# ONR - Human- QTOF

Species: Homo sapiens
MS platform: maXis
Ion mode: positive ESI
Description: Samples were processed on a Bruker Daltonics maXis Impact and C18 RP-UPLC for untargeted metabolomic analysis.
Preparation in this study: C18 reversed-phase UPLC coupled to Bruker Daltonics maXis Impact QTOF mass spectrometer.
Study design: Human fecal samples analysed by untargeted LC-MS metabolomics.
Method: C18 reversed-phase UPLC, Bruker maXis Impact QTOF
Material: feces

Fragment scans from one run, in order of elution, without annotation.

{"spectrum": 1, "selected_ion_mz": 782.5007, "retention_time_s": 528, "peakList": [[89.0622,9],[133.0865,9],[177.1169,10],[199.1497,7],[210.1153,7],[333.1866,10],[334.1878,6],[355.2650,30],[356.2677,10],[357.2820,9],[359.2060,6],[377.2082,6],[579.3511,7],[716.4603,8],[716.9639,17],[717.9720,6],[738.4742,19],[746.4514,9],[779.4596,10],[779.5270,31],[780.4368,7],[780.5212,16],[782.4980,999]]}

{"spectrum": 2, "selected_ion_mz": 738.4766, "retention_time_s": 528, "peakList": [[89.0597,7],[133.0845,13],[144.0756,9],[165.0889,6],[308.0892,9],[735.4592,12],[738.4723,999]]}

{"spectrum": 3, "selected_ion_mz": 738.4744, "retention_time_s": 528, "peakList": [[89.0616,8],[133.0857,10],[144.0765,9],[179.0485,5],[308.0905,8],[735.4655,9],[738.4735,999]]}

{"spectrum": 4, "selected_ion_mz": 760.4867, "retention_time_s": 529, "peakList": [[85.1017,5],[89.0599,9],[133.0868,16],[144.0769,12],[166.0910,8],[177.1129,14],[188.1017,10],[209.0790,5],[694.4458,9],[694.9441,15],[695.4590,7],[716.4562,17],[716.9667,11],[757.4821,13],[758.0065,5],[758.4513,6],[760.4863,999]]}

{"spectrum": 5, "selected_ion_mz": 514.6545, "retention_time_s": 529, "peakList": [[109.1037,53],[121.0633,42],[142.0272,56],[177.1096,81],[197.0760,46],[514.6526,999]]}

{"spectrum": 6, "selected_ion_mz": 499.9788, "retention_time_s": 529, "peakList": [[89.0604,157],[123.0419,105],[171.0999,114],[377.2133,107],[497.3629,189],[497.9704,155],[498.3067,158],[499.9784,999]]}

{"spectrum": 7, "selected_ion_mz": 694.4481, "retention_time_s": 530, "peakList": [[133.0853,8],[177.1126,6],[691.4763,6],[694.4474,999]]}

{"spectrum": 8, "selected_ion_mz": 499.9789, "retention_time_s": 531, "peakList": [[109.0657,231],[135.1170,465],[153.0910,298],[295.1499,261],[320.2335,270],[443.2914,231],[497.3292,459],[498.3250,431],[499.9749,999]]}

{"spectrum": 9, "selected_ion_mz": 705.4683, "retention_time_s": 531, "peakList": [[85.1034,13],[89.0595,16],[133.0854,57],[137.0581,15],[140.0663,15],[144.0788,21],[200.9518,12],[275.2028,15],[377.2183,32],[647.4342,13],[661.4037,12],[672.3604,13],[672.4318,999],[672.9368,912],[673.4375,378],[673.9355,120],[674.4413,35],[680.4200,26],[701.9348,38],[702.4369,129],[702.9415,73],[703.4332,96],[703.9390,21],[705.4772,103]]}

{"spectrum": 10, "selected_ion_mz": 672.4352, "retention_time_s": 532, "peakList": [[89.0596,8],[133.0863,11],[177.1120,5],[672.4341,999]]}

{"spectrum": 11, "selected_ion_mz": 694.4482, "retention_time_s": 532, "peakList": [[133.0854,8],[144.0763,7],[691.4935,19],[692.4442,7],[692.4993,14],[694.4474,999]]}

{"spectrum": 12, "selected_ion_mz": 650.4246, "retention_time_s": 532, "peakList": [[89.0606,9],[133.0852,13],[647.4081,6],[647.4509,6],[650.4214,999]]}
